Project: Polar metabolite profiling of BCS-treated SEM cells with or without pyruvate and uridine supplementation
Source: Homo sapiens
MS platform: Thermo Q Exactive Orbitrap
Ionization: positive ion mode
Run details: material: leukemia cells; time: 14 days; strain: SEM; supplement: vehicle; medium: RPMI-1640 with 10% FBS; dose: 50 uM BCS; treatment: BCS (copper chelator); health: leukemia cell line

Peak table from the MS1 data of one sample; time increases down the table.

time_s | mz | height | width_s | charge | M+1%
578 | 94.065 | 6.2e4 | 12 | - | -
578 | 71.085 | 5.7e4 | 12 | - | -
580 | 340.026 | 5.1e5 | 6 | - | -
580 | 538.134 | 3.2e5 | 9 | - | -
580 | 154.044 | 1.6e5 | 508 | - | -
580 | 178.023 | 1.4e5 | 12 | - | -
580 | 270.147 | 1.4e5 | 34 | - | -
580 | 89.107 | 1.1e5 | 24 | - | -
580 | 213.159 | 1.1e5 | 520 | - | -
580 | 168.123 | 1.1e5 | 507 | - | -
580 | 183.101 | 8.6e4 | 25 | - | -
580 | 421.055 | 6.8e4 | 7 | - | -
581 | 222.029 | 4.9e5 | 12 | - | -
581 | 184.091 | 2.0e5 | 19 | - | -
581 | 159.185 | 1.9e5 | 276 | - | -
581 | 80.973 | 1.8e5 | 9 | - | -
581 | 421.109 | 1.7e5 | 6 | - | -
581 | 205.190 | 1.7e5 | 25 | - | -
581 | 132.121 | 1.2e5 | 25 | - | -
581 | 538.043 | 1.1e5 | 22 | - | -
581 | 139.018 | 7.2e4 | 25 | - | -
581 | 116.143 | 6.2e4 | 27 | - | -
583 | 516.151 | 3.5e5 | 13 | - | -
583 | 184.089 | 3.4e5 | 15 | - | -
583 | 361.088 | 3.3e5 | 9 | - | -
583 | 311.075 | 1.9e5 | 9 | - | -
583 | 396.161 | 1.2e5 | 9 | - | -
583 | 199.144 | 1.2e5 | 15 | - | -
583 | 155.106 | 1.1e5 | 31 | - | -
583 | 118.065 | 7.9e4 | 18 | - | -
584 | 399.072 | 6.2e5 | 10 | - | -
584 | 80.973 | 2.0e5 | 15 | - | -
584 | 194.084 | 1.2e5 | 31 | - | -
584 | 113.071 | 5.8e4 | 15 | - | -
586 | 389.119 | 6.0e5 | 10 | - | -
586 | 242.126 | 4.2e5 | 10 | - | -
586 | 550.205 | 3.4e5 | 6 | - | -
586 | 582.208 | 3.2e5 | 9 | - | -
586 | 71.073 | 2.4e5 | 13 | - | -
586 | 91.783 | 8.1e4 | 6 | - | -
586 | 172.097 | 7.5e4 | 55 | - | -
586 | 141.091 | 7.0e4 | 28 | - | -
587 | 395.159 | 6.0e5 | 12 | - | -
587 | 86.096 | 4.8e5 | 16 | - | -
587 | 263.049 | 2.6e5 | 19 | - | -
587 | 341.110 | 1.3e5 | 7 | - | -
587 | 243.054 | 1.2e5 | 25 | - | -
587 | 92.046 | 1.1e5 | 9 | - | -
587 | 684.195 | 8.8e4 | 34 | - | -
589 | 184.141 | 3.8e5 | 12 | - | -
589 | 184.055 | 2.7e5 | 15 | - | -
589 | 184.094 | 2.2e5 | 13 | - | -
589 | 369.116 | 2.1e5 | 9 | - | -
589 | 186.052 | 2.0e5 | 12 | - | -
589 | 178.122 | 1.7e5 | 159 | - | -
589 | 345.104 | 1.2e5 | 12 | - | -
589 | 184.039 | 1.1e5 | 15 | - | -
589 | 871.192 | 1.0e5 | 6 | - | -
589 | 393.289 | 9.0e4 | 9 | - | -
589 | 252.997 | 7.0e4 | 37 | - | -
589 | 166.026 | 6.6e4 | 18 | - | -
589 | 77.027 | 5.4e4 | 6 | - | -
590 | 84.044 | 5.1e5 | 9 | - | -
590 | 184.059 | 4.6e5 | 18 | - | -
590 | 710.110 | 4.5e5 | 7 | - | -
590 | 234.133 | 2.0e5 | 18 | - | -
590 | 132.076 | 1.2e5 | 7 | - | -
590 | 353.122 | 1.1e5 | 12 | - | -
590 | 167.106 | 1.1e5 | 521 | - | -
590 | 117.091 | 9.7e4 | 601 | - | -
590 | 116.034 | 9.6e4 | 7 | - | -
590 | 116.107 | 7.6e4 | 78 | - | -
590 | 81.044 | 5.1e4 | 12 | - | -
591 | 691.130 | 4.4e5 | 10 | 1 | 23
591 | 298.095 | 1.7e5 | 19 | - | -
591 | 660.099 | 1.7e5 | 13 | - | -
591 | 336.139 | 1.7e5 | 12 | - | -
591 | 187.080 | 1.5e5 | 19 | - | -
591 | 76.458 | 1.3e5 | 9 | - | -
591 | 134.117 | 9.8e4 | 37 | - | -
591 | 160.133 | 9.1e4 | 88 | - | -
591 | 256.092 | 7.2e4 | 10 | - | -
591 | 155.070 | 6.9e4 | 9 | - | -
591 | 71.085 | 6.1e4 | 33 | - | -
591 | 158.081 | 5.8e4 | 33 | - | -
591 | 101.071 | 4.6e4 | 12 | - | -
593 | 378.066 | 2.2e5 | 15 | - | -
593 | 444.377 | 1.4e5 | 66 | - | -
593 | 563.118 | 1.3e5 | 4 | - | -
593 | 272.999 | 1.3e5 | 10 | - | -
593 | 329.060 | 1.0e5 | 7 | - | -
593 | 222.112 | 9.2e4 | 9 | - | -
593 | 299.111 | 6.9e4 | 27 | - | -
593 | 314.146 | 5.8e4 | 9 | - | -
593 | 379.105 | 5.2e4 | 9 | - | -
594 | 321.052 | 3.3e5 | 13 | - | -
594 | 416.052 | 1.3e5 | 13 | - | -
594 | 376.024 | 1.2e5 | 10 | - | -
594 | 721.500 | 1.1e5 | 27 | - | -
594 | 340.987 | 9.8e4 | 7 | - | -
